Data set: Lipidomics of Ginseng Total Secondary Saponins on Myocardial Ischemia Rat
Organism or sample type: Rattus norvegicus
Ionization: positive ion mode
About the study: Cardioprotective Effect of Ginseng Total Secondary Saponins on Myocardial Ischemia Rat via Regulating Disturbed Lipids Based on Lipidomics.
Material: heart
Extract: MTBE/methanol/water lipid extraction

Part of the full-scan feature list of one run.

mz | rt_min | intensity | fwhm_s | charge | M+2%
413.266 | 11.02 | 2.2e5 | 9 | 1 | -
798.587 | 11.02 | 1.4e5 | 7 | 1 | 12
429.240 | 11.02 | 7.2e4 | 7 | 1 | -
819.517 | 11.02 | 3.5e4 | 6 | 1 | -
436.342 | 11.02 | 1.4e4 | 9 | - | -
517.386 | 11.02 | 9.8e3 | 4 | - | -
495.404 | 11.02 | 9.4e3 | 6 | - | -
454.293 | 11.03 | 7.9e4 | 10 | 1 | -
675.676 | 11.05 | 7.7e4 | 4 | 1 | -
477.394 | 11.05 | 1.1e4 | 8 | - | -
944.564 | 11.07 | 1.5e4 | 8 | - | -
754.634 | 11.10 | 1.2e4 | 8 | - | -
880.510 | 11.11 | 2.3e4 | 10 | 1 | -
945.567 | 11.11 | 8.9e3 | 8 | - | -
403.233 | 11.13 | 3.7e4 | 20 | - | -
863.483 | 11.13 | 1.4e4 | 8 | - | -
927.537 | 11.13 | 1.4e4 | 8 | - | -
942.546 | 11.22 | 2.4e5 | 6 | 1 | 15
925.520 | 11.22 | 1.2e5 | 7 | 1 | -
814.577 | 11.22 | 5.2e4 | 6 | 1 | -
463.378 | 11.22 | 4.0e4 | 6 | - | -
947.501 | 11.22 | 3.0e4 | 6 | - | -
512.467 | 11.24 | 2.0e4 | 7 | - | -
835.520 | 11.25 | 2.6e4 | 6 | - | -
856.509 | 11.25 | 2.4e4 | 7 | - | -
442.389 | 11.28 | 1.1e4 | 8 | - | -
599.503 | 11.31 | 6.3e4 | 15 | - | -
679.511 | 11.31 | 5.7e4 | 19 | - | -
882.488 | 11.31 | 2.6e4 | 9 | - | -
882.525 | 11.36 | 8.4e5 | 17 | - | -
865.498 | 11.36 | 4.6e5 | 17 | 1 | 13
473.318 | 11.36 | 4.0e4 | 5 | - | -
885.533 | 11.36 | 2.7e4 | 13 | - | -
441.262 | 11.36 | 1.7e4 | 13 | - | -
888.484 | 11.37 | 5.8e4 | 16 | - | -
883.528 | 11.40 | 3.8e5 | 15 | 1 | -
680.514 | 11.40 | 2.6e4 | 10 | - | -
865.463 | 11.40 | 1.7e4 | 10 | 1 | -
600.506 | 11.42 | 1.9e4 | 20 | - | -
792.595 | 11.44 | 6.1e4 | 17 | 1 | -
526.483 | 11.44 | 4.0e4 | 5 | - | -
909.461 | 11.44 | 2.4e4 | 13 | - | -
809.621 | 11.45 | 2.0e4 | 8 | - | -
836.543 | 11.50 | 2.9e4 | 6 | - | -
868.508 | 11.53 | 2.0e4 | 13 | - | -
801.552 | 11.54 | 8.9e4 | 6 | 1 | -
851.484 | 11.60 | 1.1e4 | 6 | - | -
815.580 | 11.65 | 3.3e4 | 11 | - | -
413.266 | 11.65 | 2.9e4 | 5 | - | -
701.493 | 11.68 | 5.3e4 | 8 | 1 | -
403.233 | 11.68 | 2.8e4 | 7 | - | -
878.569 | 11.70 | 3.5e5 | 5 | 1 | 18
675.543 | 11.70 | 2.3e5 | 5 | 1 | -
828.553 | 11.70 | 4.8e4 | 5 | - | -
786.507 | 11.70 | 4.2e4 | 4 | - | -
927.660 | 11.70 | 2.4e4 | 7 | - | -
680.515 | 11.70 | 2.1e4 | 6 | - | -
755.540 | 11.71 | 5.0e4 | 5 | - | -
599.503 | 11.71 | 4.6e4 | 5 | - | -
804.553 | 11.73 | 4.2e5 | 8 | 1 | 13
887.480 | 11.73 | 4.1e5 | 5 | 1 | 28
865.498 | 11.73 | 4.1e5 | 5 | 1 | -
867.516 | 11.73 | 1.5e5 | 5 | 1 | -
884.542 | 11.73 | 9.4e4 | 5 | 1 | -
814.577 | 11.73 | 8.0e4 | 10 | - | -
701.558 | 11.74 | 2.0e6 | 5 | 1 | 8
778.537 | 11.74 | 4.4e5 | 4 | 1 | -
723.540 | 11.74 | 9.3e4 | 5 | - | -
703.575 | 11.74 | 7.0e4 | 5 | - | -
826.534 | 11.74 | 4.0e4 | 5 | - | -
780.554 | 11.76 | 3.7e5 | 5 | 1 | -
854.568 | 11.80 | 9.0e5 | 5 | 1 | 15
901.495 | 11.80 | 1.2e5 | 4 | - | -
896.540 | 11.82 | 3.1e5 | 5 | 1 | 11
879.514 | 11.82 | 1.4e5 | 5 | 1 | -
599.503 | 11.82 | 5.3e4 | 5 | - | -
788.543 | 11.83 | 1.3e5 | 5 | 1 | -
808.512 | 11.86 | 2.7e4 | 5 | - | -
754.537 | 11.88 | 1.9e5 | 5 | 1 | -
852.550 | 11.88 | 6.7e4 | 5 | 1 | -
830.568 | 11.89 | 1.8e6 | 5 | 1 | 14
876.559 | 11.89 | 8.3e4 | 4 | - | -
415.284 | 11.89 | 4.6e4 | 5 | - | -
689.558 | 11.92 | 4.6e4 | 6 | - | -
730.537 | 11.94 | 1.4e5 | 6 | 1 | -
792.552 | 11.94 | 6.6e4 | 5 | - | -
780.553 | 11.97 | 7.3e5 | 5 | 1 | -
788.522 | 11.97 | 5.6e5 | 5 | 1 | 11
902.575 | 11.97 | 9.3e4 | 5 | - | -
856.584 | 11.97 | 5.1e4 | 5 | - | -
756.553 | 11.98 | 5.1e5 | 5 | 1 | 12
832.585 | 12.00 | 1.8e5 | 4 | 1 | -
403.284 | 12.00 | 1.2e5 | 5 | 2 | -
828.550 | 12.00 | 1.2e5 | 5 | - | -
809.578 | 12.00 | 9.4e4 | 5 | - | -
806.537 | 12.00 | 8.6e4 | 5 | 1 | -
878.575 | 12.00 | 5.4e4 | 5 | - | -
806.612 | 12.01 | 3.2e4 | 11 | - | -
806.629 | 12.01 | 2.3e4 | 8 | - | -
806.646 | 12.01 | 2.0e4 | 10 | - | -
782.568 | 12.06 | 3.3e6 | 4 | 1 | 12
768.553 | 12.06 | 1.5e5 | 5 | 1 | -
804.550 | 12.06 | 8.7e4 | 4 | - | -
764.543 | 12.06 | 6.4e4 | 4 | - | -
744.553 | 12.10 | 1.4e5 | 4 | 1 | -
703.540 | 12.10 | 2.8e4 | 9 | - | -
806.568 | 12.12 | 4.0e6 | 6 | 1 | 12
403.284 | 12.12 | 1.1e5 | 6 | - | -
829.552 | 12.13 | 4.0e4 | 5 | - | -
703.574 | 12.15 | 1.9e6 | 6 | 1 | 9
740.522 | 12.15 | 2.9e5 | 5 | 1 | -
832.584 | 12.18 | 8.4e5 | 5 | 1 | 13
706.537 | 12.18 | 2.6e5 | 5 | 1 | -
729.590 | 12.19 | 2.4e5 | 4 | - | -
836.543 | 12.19 | 1.4e5 | 4 | - | -
764.522 | 12.21 | 9.3e5 | 5 | 1 | 13
732.553 | 12.22 | 3.7e5 | 4 | 1 | -
782.568 | 12.24 | 1.0e7 | 6 | 1 | 10
904.590 | 12.24 | 2.4e5 | 5 | 1 | -
790.537 | 12.28 | 2.0e5 | 5 | 1 | -
782.487 | 12.28 | 4.4e4 | 4 | - | -
782.640 | 12.28 | 3.9e4 | 4 | - | -
783.626 | 12.30 | 3.4e4 | 5 | - | -
758.568 | 12.31 | 5.2e6 | 6 | 1 | 11
808.584 | 12.31 | 1.3e6 | 8 | 1 | 14
784.584 | 12.37 | 3.8e6 | 6 | 1 | 12
740.522 | 12.37 | 5.4e5 | 5 | 1 | -
720.552 | 12.39 | 1.5e5 | 4 | - | -
766.537 | 12.40 | 4.0e5 | 5 | 1 | -
716.522 | 12.42 | 4.9e5 | 5 | 1 | -
796.584 | 12.43 | 5.7e5 | 4 | 1 | -
768.589 | 12.48 | 5.1e5 | 6 | 1 | -
834.599 | 12.49 | 5.6e6 | 5 | 1 | 12
772.584 | 12.49 | 5.1e5 | 4 | 1 | -
742.537 | 12.49 | 5.0e5 | 6 | 1 | -
794.605 | 12.49 | 2.7e5 | 4 | 1 | -
744.589 | 12.49 | 1.7e5 | 4 | - | -
417.300 | 12.49 | 1.7e5 | 4 | - | -
734.568 | 12.54 | 3.2e6 | 4 | 1 | 10
731.605 | 12.54 | 6.3e5 | 5 | 1 | -
792.553 | 12.57 | 8.8e5 | 7 | 1 | 10
836.616 | 12.57 | 3.8e5 | 6 | 1 | -
760.584 | 12.58 | 2.6e6 | 7 | 1 | 14
405.300 | 12.60 | 1.8e5 | 6 | 2 | -
810.599 | 12.61 | 7.1e6 | 6 | 1 | 13
810.628 | 12.64 | 5.3e4 | 9 | - | -
810.662 | 12.64 | 4.5e4 | 7 | - | -
786.599 | 12.67 | 8.2e6 | 7 | 1 | 10
836.616 | 12.73 | 2.3e5 | 5 | - | -
768.553 | 12.74 | 2.0e6 | 5 | 1 | 12
634.540 | 12.74 | 1.0e6 | 4 | 1 | -
748.584 | 12.74 | 9.3e4 | 5 | - | -
812.616 | 12.76 | 7.6e5 | 6 | 1 | 15
824.615 | 12.76 | 4.2e5 | 5 | 1 | -
718.537 | 12.76 | 7.8e4 | 4 | - | -
822.636 | 12.76 | 6.1e4 | 4 | - | -
745.621 | 12.76 | 5.5e4 | 5 | - | -
720.589 | 12.77 | 2.8e5 | 5 | 1 | -
774.600 | 12.79 | 2.9e5 | 5 | 1 | -
744.553 | 12.80 | 1.7e6 | 5 | 1 | 11
796.620 | 12.80 | 2.1e5 | 4 | 1 | -
838.631 | 12.82 | 1.0e6 | 4 | 1 | 13
746.605 | 12.82 | 8.4e5 | 4 | 1 | 11
794.569 | 12.82 | 3.7e5 | 4 | 1 | -
800.615 | 12.82 | 3.6e5 | 5 | 1 | -
771.636 | 12.82 | 9.7e4 | 5 | - | -
758.568 | 12.83 | 4.2e4 | 5 | - | -
782.568 | 12.85 | 1.7e5 | 5 | 1 | -
770.570 | 12.85 | 1.1e5 | 5 | 1 | -
772.620 | 12.85 | 1.0e5 | 3 | - | -
762.600 | 12.88 | 1.3e6 | 5 | 1 | 12
796.584 | 12.91 | 2.7e5 | 6 | 1 | -
788.614 | 12.94 | 6.9e6 | 7 | 1 | 12
759.637 | 12.94 | 8.9e5 | 6 | 1 | 10
811.668 | 12.97 | 6.0e5 | 6 | 1 | 13
814.631 | 12.97 | 4.8e5 | 7 | 1 | -
785.652 | 12.98 | 6.1e5 | 6 | 1 | 16
566.551 | 13.00 | 1.4e5 | 4 | 1 | -
840.647 | 13.00 | 7.3e4 | 7 | - | -
636.556 | 13.01 | 2.7e5 | 5 | 1 | -
792.551 | 13.01 | 3.4e4 | 4 | - | -
812.605 | 13.01 | 3.4e4 | 6 | - | -
746.569 | 13.04 | 5.8e5 | 5 | 1 | 10
592.566 | 13.04 | 7.6e4 | 4 | - | -
776.615 | 13.04 | 7.0e4 | 4 | - | -
769.555 | 13.04 | 3.9e4 | 10 | - | -
686.571 | 13.06 | 2.6e5 | 5 | 1 | -
866.663 | 13.06 | 8.3e4 | 5 | - | -
761.588 | 13.06 | 3.6e4 | 10 | - | -
802.631 | 13.07 | 1.8e5 | 5 | 1 | -
638.571 | 13.07 | 1.2e5 | 5 | - | -
772.584 | 13.07 | 5.2e4 | 8 | - | -
758.568 | 13.07 | 4.7e4 | 9 | - | -
773.652 | 13.09 | 3.7e5 | 5 | 1 | -
748.620 | 13.09 | 2.0e5 | 5 | 1 | -
680.479 | 13.12 | 2.0e6 | 5 | 1 | 9
663.453 | 13.12 | 1.0e6 | 5 | 1 | 7
723.510 | 13.13 | 1.4e5 | 6 | 1 | -
799.668 | 13.15 | 3.5e5 | 7 | 1 | -
731.490 | 13.15 | 1.2e5 | 5 | - | -
